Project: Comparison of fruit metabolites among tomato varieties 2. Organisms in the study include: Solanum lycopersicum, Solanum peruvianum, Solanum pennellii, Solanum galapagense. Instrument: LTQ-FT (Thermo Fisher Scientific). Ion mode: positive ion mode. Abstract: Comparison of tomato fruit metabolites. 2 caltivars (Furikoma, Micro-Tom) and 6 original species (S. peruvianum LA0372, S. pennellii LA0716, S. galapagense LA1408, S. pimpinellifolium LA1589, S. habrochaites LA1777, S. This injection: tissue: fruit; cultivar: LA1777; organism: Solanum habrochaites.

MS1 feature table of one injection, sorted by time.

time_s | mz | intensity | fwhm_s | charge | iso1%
1994 | 380.041 | 8.2e3 | 59 | - | -
1998 | 541.609 | 8.5e3 | 19 | - | -
2000 | 541.617 | 1.4e4 | 22 | - | -
2000 | 810.952 | 7.3e3 | 11 | - | -
2002 | 381.035 | 3.0e4 | 15 | - | -
2002 | 382.029 | 1.5e4 | 22 | - | -
2004 | 266.233 | 7.4e4 | 29 | - | -
2004 | 811.400 | 1.8e4 | 20 | - | -
2004 | 756.556 | 7.9e3 | 22 | - | -
2004 | 540.621 | 7.1e3 | 15 | - | -
2006 | 379.044 | 1.2e4 | 11 | - | -
2006 | 612.208 | 8.1e3 | 28 | - | -
2008 | 810.380 | 1.5e4 | 31 | - | -
2008 | 470.357 | 1.4e4 | 22 | - | -
2008 | 271.188 | 1.1e4 | 11 | - | -
2008 | 810.341 | 7.0e3 | 9 | - | -
2009 | 379.039 | 8.0e4 | 26 | - | -
2013 | 224.186 | 1.4e4 | 108 | - | -
2015 | 239.212 | 1.2e4 | 11 | - | -
2015 | 266.229 | 9.5e3 | 20 | - | -
2017 | 249.207 | 6.0e4 | 11 | - | -
2017 | 142.098 | 4.6e4 | 18 | - | -
2017 | 1495.770 | 1.3e4 | 15 | - | -
2018 | 1123.643 | 8.4e3 | 29 | - | -
2018 | 609.311 | 7.8e3 | 36 | - | -
2020 | 271.188 | 2.8e4 | 30 | - | -
2022 | 470.357 | 1.5e4 | 24 | - | -
2022 | 541.616 | 1.2e4 | 30 | - | -
2022 | 143.118 | 9.3e3 | 20 | - | -
2022 | 783.554 | 9.1e3 | 24 | - | -
2022 | 236.186 | 8.8e3 | 23 | - | -
2026 | 235.176 | 7.9e3 | 14 | - | -
2028 | 380.043 | 1.0e4 | 28 | - | -
2028 | 207.159 | 8.0e3 | 9 | - | -
2029 | 811.377 | 8.6e3 | 19 | - | -
2031 | 280.248 | 9.6e3 | 11 | - | -
2031 | 610.212 | 8.2e3 | 18 | - | -
2033 | 249.149 | 1.4e4 | 16 | - | -
2033 | 545.944 | 9.6e3 | 16 | - | -
2035 | 142.098 | 4.7e4 | 26 | - | -
2035 | 493.207 | 1.5e4 | 16 | - | -
2035 | 239.212 | 1.3e4 | 16 | - | -
2035 | 1120.731 | 9.4e3 | 14 | - | -
2035 | 1102.663 | 7.7e3 | 19 | - | -
2036 | 143.118 | 1.1e4 | 9 | - | -
2038 | 294.264 | 3.8e4 | 10 | - | -
2038 | 540.939 | 1.5e4 | 180 | - | -
2038 | 609.240 | 8.0e3 | 52 | - | -
2040 | 271.188 | 5.7e4 | 5 | - | -
2040 | 280.248 | 2.5e4 | 7 | - | -
2040 | 782.552 | 2.1e4 | 76 | - | -
2042 | 379.039 | 7.5e4 | 19 | - | -
2043 | 267.236 | 5.7e4 | 10 | - | -
2043 | 327.337 | 3.0e4 | 7 | - | -
2045 | 995.457 | 7.3e4 | 13 | 1 | 53
2045 | 387.178 | 4.3e4 | 12 | - | -
2045 | 378.039 | 4.0e4 | 15 | - | -
2045 | 287.162 | 3.4e4 | 20 | - | -
2045 | 811.311 | 3.0e4 | 10 | 1 | 62
2045 | 387.185 | 2.1e4 | 8 | - | -
2045 | 810.434 | 1.4e4 | 52 | - | -
2045 | 425.137 | 1.3e4 | 15 | - | -
2045 | 790.363 | 1.1e4 | 13 | - | -
2045 | 762.195 | 9.9e3 | 8 | - | -
2045 | 764.193 | 9.2e3 | 17 | - | -
2045 | 404.213 | 8.8e3 | 13 | - | -
2047 | 762.212 | 8.2e4 | 13 | 1 | 41
2047 | 294.264 | 5.1e4 | 18 | - | -
2047 | 652.407 | 2.1e4 | 8 | - | -
2047 | 404.203 | 1.8e4 | 15 | - | -
2047 | 336.275 | 1.7e4 | 15 | - | -
2047 | 1125.686 | 1.3e4 | 40 | - | -
2048 | 271.188 | 8.3e4 | 16 | 1 | 17
2048 | 280.248 | 4.2e4 | 15 | - | -
2048 | 766.207 | 1.9e4 | 13 | - | -
2048 | 239.212 | 1.8e4 | 24 | - | -
2048 | 266.236 | 1.3e4 | 16 | - | -
2048 | 143.118 | 1.1e4 | 24 | - | -
2048 | 377.034 | 6.7e3 | 19 | - | -
2050 | 266.235 | 4.3e4 | 11 | - | -
2050 | 249.209 | 3.2e4 | 7 | - | -
2050 | 810.883 | 1.4e4 | 35 | - | -
2050 | 995.427 | 9.4e3 | 7 | - | -
2052 | 267.236 | 5.8e4 | 10 | - | -
2053 | 350.290 | 1.1e4 | 12 | - | -
2053 | 376.025 | 8.6e3 | 18 | - | -
2053 | 236.186 | 7.2e3 | 11 | - | -
2055 | 682.468 | 3.1e4 | 6 | - | -
2057 | 541.282 | 3.3e4 | 173 | - | -
2057 | 530.460 | 1.7e4 | 6 | - | -
2057 | 782.587 | 1.2e4 | 16 | - | -
2058 | 530.468 | 7.1e4 | 9 | 1 | 26
2058 | 142.097 | 4.8e4 | 27 | - | -
2058 | 540.604 | 1.3e4 | 17 | - | -
2059 | 379.038 | 7.5e4 | 12 | - | -
2059 | 249.149 | 4.4e4 | 10 | - | -
2062 | 378.043 | 1.6e4 | 10 | - | -
2065 | 810.399 | 4.8e4 | 265 | - | -
2065 | 810.876 | 1.4e4 | 14 | - | -
2067 | 1101.698 | 7.3e4 | 637 | - | -
